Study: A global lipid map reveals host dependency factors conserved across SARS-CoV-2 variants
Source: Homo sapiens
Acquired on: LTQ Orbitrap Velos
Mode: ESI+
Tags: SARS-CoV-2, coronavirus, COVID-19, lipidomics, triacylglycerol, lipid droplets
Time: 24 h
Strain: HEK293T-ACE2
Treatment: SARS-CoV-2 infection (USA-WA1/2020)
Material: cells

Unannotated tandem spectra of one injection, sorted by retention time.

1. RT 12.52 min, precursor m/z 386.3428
[304.2447,100] / [368.1705,59] / [369.2048,37] / [341.2144,24] / [259.2637,18] / [123.1229,14] / [350.3798,13] / [325.7014,12] / [326.3299,10] / [137.0865,10]

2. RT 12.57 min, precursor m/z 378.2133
[360.2985,100] / [318.2607,15] / [361.3056,11] / [342.3568,9] / [332.2351,9] / [304.2854,8] / [97.0915,8] / [278.2183,7] / [320.2173,7] / [315.0373,6]

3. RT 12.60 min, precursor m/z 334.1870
[316.2290,100] / [316.1917,87] / [97.0646,72] / [113.0596,50] / [180.1028,46] / [101.0595,44] / [274.1798,41] / [138.0915,34] / [123.0803,29] / [137.0966,28]

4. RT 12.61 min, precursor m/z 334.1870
[316.2154,100] / [317.1108,37] / [274.2455,29] / [123.1642,26] / [101.1107,23] / [115.0264,16] / [171.2202,15] / [149.0923,15] / [292.1431,15] / [264.2650,14]

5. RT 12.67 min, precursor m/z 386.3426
[304.2392,100] / [259.2550,79] / [368.2798,61] / [261.2450,57] / [369.1716,40] / [341.2790,37] / [95.1128,29] / [165.0819,27] / [135.1087,25] / [205.1133,24]

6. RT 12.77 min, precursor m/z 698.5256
[184.0742,100] / [185.0778,25] / [186.0785,10]

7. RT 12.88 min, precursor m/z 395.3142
[377.2610,100] / [151.1332,29] / [109.1027,26] / [359.4378,23] / [123.0792,21] / [165.1668,19] / [193.2051,18] / [95.0825,17] / [137.0888,15] / [125.1368,13]

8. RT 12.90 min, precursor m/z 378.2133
[360.2629,100] / [361.2815,13] / [123.1146,11] / [318.2050,11] / [359.3941,10] / [320.2177,10] / [226.1005,8] / [225.1380,7] / [248.1475,7] / [112.8853,7]

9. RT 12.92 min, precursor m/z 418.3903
[400.3349,100] / [401.3843,57] / [373.1434,34] / [355.2917,26] / [399.3331,16] / [331.3632,12] / [123.1259,11] / [383.3164,11] / [151.0623,11] / [357.3625,10]

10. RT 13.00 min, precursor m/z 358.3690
[340.3337,100] / [341.2612,47] / [313.2965,21] / [339.4103,20] / [298.1663,17] / [323.1160,16] / [269.0958,13] / [297.3643,12] / [284.1202,9] / [123.1081,8]

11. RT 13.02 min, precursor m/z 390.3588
[373.2954,100] / [372.2889,45] / [330.3810,24] / [348.9681,14] / [360.1989,13] / [303.1463,13] / [345.1831,8] / [163.0789,8] / [329.2249,8] / [362.2594,7]

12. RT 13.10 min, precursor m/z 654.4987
[184.0742,100] / [185.0778,30] / [186.0786,16]

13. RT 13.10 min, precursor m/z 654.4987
[184.0336,100] / [185.0044,29] / [186.0015,14] / [636.5302,3]

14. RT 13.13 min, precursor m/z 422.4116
[404.3127,100] / [405.2932,27] / [362.3251,12] / [364.3630,10] / [386.3036,8] / [334.3429,7] / [123.1134,7] / [403.2277,7] / [387.2915,6] / [363.3070,5]

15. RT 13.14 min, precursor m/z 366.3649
[283.2648,100] / [100.1362,88] / [282.2895,43] / [101.1352,37] / [248.2515,34] / [266.2499,28] / [284.3125,22] / [267.2443,19] / [247.2746,17] / [295.3076,17]

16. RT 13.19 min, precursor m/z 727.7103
[364.4091,100] / [709.6619,97] / [710.5750,38] / [708.9952,36] / [682.4351,31] / [691.6088,19] / [184.0322,18] / [667.5077,17] / [665.5457,16] / [396.2758,15]

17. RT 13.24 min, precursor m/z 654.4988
[184.0742,100] / [185.0778,32] / [186.0786,16] / [654.4946,2]

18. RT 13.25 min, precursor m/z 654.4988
[184.0511,100] / [185.0758,34] / [513.4743,26] / [186.0684,18] / [636.5717,4]

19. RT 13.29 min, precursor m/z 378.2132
[360.1966,100] / [318.2726,16] / [361.2580,14] / [342.2249,10] / [290.3335,9] / [123.0889,8] / [346.3529,6] / [304.2378,6] / [350.4221,5] / [331.9601,5]

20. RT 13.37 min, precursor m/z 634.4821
[184.0121,100] / [617.4654,38] / [616.6323,22] / [615.7082,6] / [574.5445,3] / [572.5463,2] / [598.5104,2]

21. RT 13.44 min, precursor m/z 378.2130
[360.2876,100] / [318.2297,20] / [99.0251,13] / [361.2394,13] / [97.0724,11] / [359.3666,9] / [350.3332,8] / [332.2215,7] / [123.0990,7] / [342.1717,7]

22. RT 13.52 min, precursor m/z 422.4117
[404.2973,100] / [405.3882,20] / [362.2360,16] / [376.4158,10] / [386.2907,9] / [387.3931,7] / [380.4377,6] / [363.2364,5] / [390.3373,5] / [361.4095,5]

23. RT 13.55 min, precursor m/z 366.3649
[283.2603,100] / [100.0693,91] / [348.2498,75] / [248.2684,44] / [101.1016,42] / [282.2237,38] / [284.2599,33] / [266.2839,32] / [309.3187,22] / [267.2997,20]

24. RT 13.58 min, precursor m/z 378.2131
[360.2727,100] / [318.2760,19] / [123.0947,16] / [361.3213,15] / [96.9757,12] / [342.2587,12] / [320.3166,9] / [248.1666,9] / [359.3693,9] / [134.9800,8]

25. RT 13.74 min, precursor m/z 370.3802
[97.1013,100] / [238.1443,94] / [111.1172,75] / [121.0884,71] / [123.0809,71] / [164.1071,62] / [180.1021,59] / [328.0824,57] / [320.3408,42] / [109.0655,37]

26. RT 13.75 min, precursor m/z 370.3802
[352.3400,100] / [353.2400,50] / [227.1803,29] / [310.2838,24] / [324.7311,19] / [325.4031,17] / [334.2419,12] / [238.1510,11] / [336.3008,9] / [296.3127,8]

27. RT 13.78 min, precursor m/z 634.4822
[184.0179,100] / [617.4532,44] / [616.6817,26] / [615.6951,4] / [574.4526,2] / [572.5345,2]

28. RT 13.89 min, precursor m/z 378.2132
[360.3031,100] / [361.2877,20] / [318.2569,19] / [123.0653,17] / [359.3069,10] / [193.1147,7] / [332.3244,7] / [306.1253,6] / [320.2624,6] / [248.0778,6]

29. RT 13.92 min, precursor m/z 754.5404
[183.9971,100] / [736.6647,14] / [735.8073,5] / [737.6008,4] / [694.3352,2]

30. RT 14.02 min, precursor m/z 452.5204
[434.3198,100] / [435.3096,14] / [392.3421,14] / [416.4148,11] / [406.3288,10] / [123.0462,6] / [389.3298,5] / [394.3579,5] / [417.2816,4] / [407.2640,4]

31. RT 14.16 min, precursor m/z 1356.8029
[1338.9834,100] / [981.8004,57] / [570.3754,53] / [1338.2278,53] / [1243.5823,51] / [1036.7896,47] / [1296.4308,46] / [1196.8246,43] / [1236.9197,42] / [885.7789,42]

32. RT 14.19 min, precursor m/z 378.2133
[360.3178,100] / [318.2938,17] / [97.1233,13] / [361.2895,12] / [336.3687,10] / [342.2702,8] / [359.4350,7] / [332.3356,7] / [300.1688,7] / [290.1472,6]

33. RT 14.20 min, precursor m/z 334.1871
[316.2286,100] / [317.1682,37] / [274.0676,24] / [123.1363,21] / [113.1504,19] / [169.0746,17] / [149.0491,17] / [109.1128,15] / [115.1391,15] / [298.2858,14]

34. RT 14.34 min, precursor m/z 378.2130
[360.2107,100] / [318.3399,13] / [296.3545,13] / [342.3761,12] / [361.2641,11] / [334.0360,9] / [320.2813,8] / [109.1269,7] / [332.1974,7] / [99.1333,7]

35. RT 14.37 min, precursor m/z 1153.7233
[1135.9843,100] / [803.5343,35] / [581.4490,28] / [979.7717,27] / [965.8939,27] / [1093.3340,26] / [683.6642,26] / [835.6535,25] / [751.4485,24] / [435.5303,22]

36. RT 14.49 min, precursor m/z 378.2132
[360.1897,100] / [96.9710,18] / [361.3573,13] / [318.2512,9] / [369.6568,8] / [290.2552,8] / [342.3982,7] / [334.2603,6] / [123.1443,6] / [332.2769,6]

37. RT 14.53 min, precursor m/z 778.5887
[183.9752,100] / [760.5284,38] / [184.9956,23] / [185.9561,11] / [761.5096,4] / [718.5637,3]

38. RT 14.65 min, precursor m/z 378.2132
[360.2512,100] / [361.3095,21] / [318.3008,20] / [342.2629,8] / [123.1561,8] / [115.1362,7] / [332.3118,7] / [320.3810,7] / [264.2903,7] / [359.3812,6]

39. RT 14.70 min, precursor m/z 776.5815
[184.0051,100] / [758.6104,56] / [716.4432,10] / [757.9319,7] / [759.6130,5] / [185.0542,5] / [717.5743,5] / [688.4321,4] / [644.4868,3] / [186.0512,3]

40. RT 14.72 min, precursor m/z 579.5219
[521.3806,100] / [503.4066,24] / [561.4630,15] / [560.5695,7] / [519.4338,6] / [543.4224,3] / [562.4167,2]

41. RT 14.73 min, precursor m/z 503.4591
[321.2915,100] / [293.2601,98] / [94.0654,24]

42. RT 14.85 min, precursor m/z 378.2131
[360.2437,100] / [361.2224,15] / [318.2197,14] / [123.0618,11] / [342.2227,9] / [290.1844,9] / [113.1375,8] / [359.3513,8] / [350.3470,7] / [320.2485,6]

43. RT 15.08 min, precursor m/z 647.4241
[479.2214,100] / [535.3003,82] / [591.3412,60] / [629.6199,32] / [423.1965,27] / [628.7195,14] / [379.4008,9] / [587.5213,6] / [630.5582,5]

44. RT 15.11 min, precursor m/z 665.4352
[184.0740,100] / [185.0777,18] / [647.4246,16] / [497.2787,11] / [553.3383,11] / [591.3626,10] / [496.2716,9] / [535.3008,7] / [552.3339,6] / [609.4080,4]

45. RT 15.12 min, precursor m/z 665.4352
[647.4631,100] / [609.3847,54] / [608.4442,13] / [591.3888,11] / [184.0792,9] / [553.3389,8] / [552.3583,2]

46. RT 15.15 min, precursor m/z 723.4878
[705.5720,100] / [706.5192,72] / [704.7357,37] / [663.5223,11] / [664.5153,10] / [659.6605,8] / [660.7336,6] / [665.5074,5] / [662.6100,5] / [687.8140,5]

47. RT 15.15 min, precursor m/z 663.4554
[184.0739,100] / [552.3339,25] / [496.2710,24] / [495.2672,10] / [608.3969,8] / [551.3305,6] / [440.2069,2]

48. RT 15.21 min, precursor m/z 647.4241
[647.4232,100] / [479.2013,20] / [535.2715,18] / [591.3381,11] / [423.1620,7] / [629.5870,6] / [628.6599,2] / [379.2231,2] / [480.2852,2] / [587.6241,1]

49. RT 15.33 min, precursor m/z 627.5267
[340.2812,100] / [341.2680,56] / [339.2951,50] / [609.4462,12] / [270.2023,7] / [269.2159,4] / [204.1641,4] / [203.1673,4] / [271.1879,3] / [338.3708,2]

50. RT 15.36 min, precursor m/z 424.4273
[406.3742,100] / [369.1386,15] / [388.4041,14] / [368.2209,12] / [407.3453,11] / [378.3021,8] / [367.1695,6] / [364.4179,6] / [405.7042,5] / [270.1334,4]

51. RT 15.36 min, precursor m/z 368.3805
[285.3059,100] / [284.3224,31] / [286.3032,21]

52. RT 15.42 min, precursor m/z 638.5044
[184.0739,100] / [185.0775,30] / [186.0783,15]

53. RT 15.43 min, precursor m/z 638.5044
[184.0377,100] / [185.0243,34] / [185.9991,17] / [620.4763,2]

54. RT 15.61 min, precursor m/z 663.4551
[552.3346,100] / [496.2716,97] / [184.0741,72] / [495.2683,42] / [608.3980,34] / [551.3309,23] / [185.0778,20] / [186.0789,10] / [440.2087,9] / [439.2064,6]

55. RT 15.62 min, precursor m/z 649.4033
[593.3475,100] / [537.3010,21] / [592.5219,14] / [631.5406,5] / [536.5642,4] / [339.2720,3] / [630.5611,2]

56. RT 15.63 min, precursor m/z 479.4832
[461.4318,100] / [151.0992,64] / [109.0981,50] / [193.1469,45] / [443.3441,44] / [123.0807,39] / [125.0358,37] / [165.0551,30] / [111.0946,27] / [137.0930,27]

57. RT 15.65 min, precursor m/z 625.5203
[339.2905,100] / [625.5173,67] / [95.0857,50] / [121.1015,33] / [119.0859,29] / [109.1015,29] / [203.1801,28] / [91.0544,27] / [133.1016,25] / [135.1172,24]

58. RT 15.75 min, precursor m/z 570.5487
[272.2847,100] / [225.1185,54] / [496.5522,14] / [135.1003,9] / [552.3744,6] / [123.0630,6] / [121.0504,6] / [151.1964,5] / [149.1398,5] / [137.1077,4]

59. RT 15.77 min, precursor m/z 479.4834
[461.4277,100] / [151.1819,52] / [109.0898,45] / [123.0821,44] / [193.1617,41] / [443.4044,39] / [165.1097,36] / [137.0608,32] / [111.0658,28] / [125.1052,28]

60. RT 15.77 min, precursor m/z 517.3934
[345.2095,100] / [331.1870,95] / [499.2437,75] / [273.1726,42] / [259.1617,41] / [291.1166,29] / [277.1132,29] / [111.0907,15] / [122.9568,7] / [153.0786,7]

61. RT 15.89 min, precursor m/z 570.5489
[272.2675,100] / [225.1919,50] / [254.3054,21] / [273.3098,18] / [328.3029,15] / [496.5558,11] / [135.1059,10] / [226.2468,9] / [121.1069,5] / [255.2740,4]

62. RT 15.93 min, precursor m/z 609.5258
[281.1859,100] / [591.4614,93] / [225.1799,43] / [553.3312,39] / [169.0900,25] / [155.1974,25] / [293.2954,22] / [369.4296,22] / [263.3178,21] / [549.2908,15]

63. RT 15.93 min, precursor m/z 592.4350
[280.1292,100] / [313.2391,46] / [574.4553,25] / [573.5340,8] / [535.3566,4] / [182.1523,4] / [575.4303,2]

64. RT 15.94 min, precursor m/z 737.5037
[719.5838,100] / [184.0328,71] / [718.5377,38] / [720.5497,26] / [677.5335,25] / [674.6624,12] / [676.8920,12] / [678.4382,10] / [497.2737,9] / [380.2441,9]

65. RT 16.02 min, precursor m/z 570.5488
[272.2682,100] / [225.1476,50] / [254.3163,20] / [328.3337,14] / [496.5996,12] / [135.0885,7] / [137.1384,6] / [149.1496,6] / [123.0808,6] / [552.5292,6]

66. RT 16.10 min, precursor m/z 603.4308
[345.2010,100] / [313.1962,81] / [259.1150,28] / [585.4790,17] / [417.1908,12] / [179.1217,6] / [584.7833,5] / [273.2101,5] / [363.1575,3] / [160.9524,3]

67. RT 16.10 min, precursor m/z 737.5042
[227.2014,100] / [255.2329,99] / [184.0740,37] / [256.2363,23] / [228.2048,19] / [185.0779,3]

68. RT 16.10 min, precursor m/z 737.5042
[255.1983,100] / [227.1519,79] / [719.5446,15] / [256.1678,14] / [228.2492,12] / [184.0003,11] / [718.6542,8] / [720.5559,6] / [596.4766,5] / [677.5372,3]

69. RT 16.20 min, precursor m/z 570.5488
[272.2821,100] / [225.1704,46] / [254.2964,18] / [328.3527,14] / [271.3397,8] / [135.1099,7] / [149.0846,7] / [207.0985,6] / [121.1268,5] / [137.1501,5]

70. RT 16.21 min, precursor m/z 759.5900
[741.6628,100] / [699.6003,19] / [740.7831,17] / [742.7033,17] / [618.3477,15] / [716.5596,12] / [713.6436,11] / [629.4862,9] / [701.5823,8] / [715.4102,7]

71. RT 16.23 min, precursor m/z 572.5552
[273.2849,100] / [272.2631,97] / [225.1538,51] / [226.1779,36] / [254.2913,21] / [572.5485,19] / [497.5700,16] / [329.3479,12] / [149.0624,11] / [135.1754,10]

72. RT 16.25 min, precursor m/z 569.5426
[272.2338,100] / [225.1878,58] / [135.0631,18] / [163.1536,12] / [328.4062,11] / [149.1413,8] / [207.2421,7] / [158.0589,7] / [137.1528,5] / [153.1369,5]

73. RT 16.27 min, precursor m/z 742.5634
[184.0739,100] / [724.6268,7] / [155.0108,5] / [109.1017,5] / [123.0810,4] / [95.0865,4] / [123.1174,4] / [119.0860,3] / [211.0393,3] / [641.3981,3]

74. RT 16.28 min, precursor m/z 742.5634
[724.6523,100] / [723.7769,58] / [184.0865,40] / [570.6144,22] / [706.6725,22] / [725.7054,21] / [697.5732,17] / [601.4595,13] / [682.6622,12] / [695.8766,12]

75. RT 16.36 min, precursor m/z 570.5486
[272.2667,100] / [225.1724,61] / [254.2651,21] / [496.5739,16] / [328.3962,11] / [135.0652,10] / [149.1723,9] / [253.2773,5] / [207.2389,5] / [151.1422,5]

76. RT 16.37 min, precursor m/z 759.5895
[741.5851,100] / [700.6096,24] / [742.5513,24] / [699.6187,12] / [723.7092,12] / [671.7507,11] / [450.3569,8] / [713.7328,8] / [715.3867,6] / [683.6379,6]

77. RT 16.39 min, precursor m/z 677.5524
[184.0741,100] / [185.0777,29] / [186.0787,10]

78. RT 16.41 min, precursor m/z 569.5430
[272.2774,100] / [225.1460,58] / [271.2996,25] / [254.2500,22] / [135.0479,12] / [496.5613,9] / [328.3198,9] / [149.1015,9] / [123.0656,7] / [253.2990,6]

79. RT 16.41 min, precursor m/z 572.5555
[272.2597,100] / [273.2625,98] / [225.1804,54] / [226.1525,43] / [254.2921,21] / [554.4720,20] / [255.2222,18] / [135.1269,17] / [497.5247,16] / [274.2738,15]

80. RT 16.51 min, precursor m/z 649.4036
[593.2823,100] / [537.2997,11] / [387.1551,5] / [631.5397,4] / [443.2109,4] / [630.6249,2] / [591.9175,2] / [593.9749,2]

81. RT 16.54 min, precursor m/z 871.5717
[611.4946,100] / [853.7385,16] / [282.9250,15] / [852.6998,5] / [589.5952,4] / [811.6106,3] / [369.3673,2]

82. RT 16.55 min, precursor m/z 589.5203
[589.5178,100] / [95.0857,83] / [109.1015,52] / [123.1172,33] / [97.1013,31] / [121.1015,29] / [135.1172,24] / [111.1171,17] / [137.1328,16] / [107.0857,15]

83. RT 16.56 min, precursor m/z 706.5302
[184.0741,100] / [185.0776,24] / [186.0784,10]

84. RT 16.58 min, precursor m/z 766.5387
[184.0047,100] / [706.5506,18] / [749.5182,13] / [707.5690,9] / [748.6864,7] / [625.5994,6] / [582.5272,3] / [747.7130,3] / [583.5394,3] / [705.5880,2]

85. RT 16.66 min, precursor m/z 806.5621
[183.9790,100] / [184.9919,23] / [788.8016,12] / [185.9884,9] / [788.1518,6]

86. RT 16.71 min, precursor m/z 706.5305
[184.0741,100] / [185.0777,25] / [186.0784,10]

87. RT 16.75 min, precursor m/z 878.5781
[819.5703,100] / [860.6835,58] / [818.6220,37] / [695.5216,19] / [859.7265,16] / [861.6709,10] / [817.6426,8] / [694.5993,7] / [842.6380,6] / [815.4980,5]

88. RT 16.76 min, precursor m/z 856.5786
[183.9800,100] / [184.9958,25] / [838.7366,19] / [837.8641,13] / [186.0751,7] / [796.6785,5] / [551.5189,4] / [768.6723,3] / [767.8290,3] / [797.7242,3]

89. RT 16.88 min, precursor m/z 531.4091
[273.1678,100] / [291.1591,81] / [513.4253,56] / [111.1517,24] / [512.8024,14] / [167.1717,12] / [185.1696,11] / [122.9912,8] / [125.1449,6] / [363.1957,6]

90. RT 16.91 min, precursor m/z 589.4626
[571.5351,100] / [531.3896,93] / [313.3445,61] / [327.3557,52] / [570.6912,24] / [572.5087,17] / [553.5160,11] / [529.4010,11] / [530.6148,11] / [251.3067,8]

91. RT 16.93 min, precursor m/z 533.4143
[347.1982,100] / [346.2330,52] / [515.3773,42] / [275.1515,37] / [293.1597,28] / [345.2038,24] / [274.1435,17] / [514.5298,15] / [111.0706,14] / [273.1548,14]

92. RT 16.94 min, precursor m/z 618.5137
[600.5839,100] / [618.5148,19] / [601.6025,16] / [531.4800,14] / [582.4724,12] / [558.5159,11] / [530.5388,9] / [599.6344,8] / [560.4399,8] / [572.6529,7]

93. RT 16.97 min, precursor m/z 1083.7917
[1065.8589,100] / [1053.5596,49] / [909.9540,44] / [573.4985,43] / [966.9393,38] / [631.7302,35] / [574.8422,35] / [667.6066,33] / [255.9366,32] / [1023.6440,28]

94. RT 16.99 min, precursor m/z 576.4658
[265.2122,100] / [239.1837,45] / [247.2650,21] / [321.2738,16] / [135.0443,10] / [149.1867,9] / [137.1133,8] / [123.0832,7] / [151.1910,7] / [237.1725,6]

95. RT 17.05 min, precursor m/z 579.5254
[265.2296,100] / [266.2291,97] / [240.2172,41] / [239.1838,41] / [248.2277,21] / [247.1956,20] / [322.2986,18] / [504.5300,18] / [135.0454,17] / [237.1887,13]

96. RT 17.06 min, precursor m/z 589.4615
[531.3975,100] / [571.5594,54] / [570.9393,46] / [529.7499,17] / [572.5521,12] / [341.3910,11] / [457.3714,9] / [503.4182,9] / [313.2692,8] / [502.6923,8]

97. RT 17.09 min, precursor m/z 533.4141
[347.1906,100] / [346.2603,46] / [515.3036,39] / [275.1673,36] / [293.1604,28] / [345.2685,19] / [274.2824,18] / [292.1391,16] / [273.1107,14] / [514.2339,10]

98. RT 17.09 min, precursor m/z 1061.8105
[1043.9866,100] / [845.9238,67] / [973.7770,47] / [401.2584,36] / [1044.9257,31] / [756.0159,29] / [1025.9574,27] / [605.3578,24] / [1029.6890,24] / [901.7819,19]

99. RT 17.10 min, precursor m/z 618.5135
[600.5281,100] / [582.5914,15] / [531.4419,10] / [601.6370,9] / [572.4826,9] / [558.6469,7] / [574.1271,7] / [559.7363,7] / [576.5347,6] / [530.5535,6]

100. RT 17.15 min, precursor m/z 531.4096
[345.2255,100] / [321.3859,55] / [273.2167,39] / [291.1471,34] / [513.3515,31] / [111.1475,7] / [167.1178,4] / [185.1729,3] / [344.1280,2] / [123.1021,2]
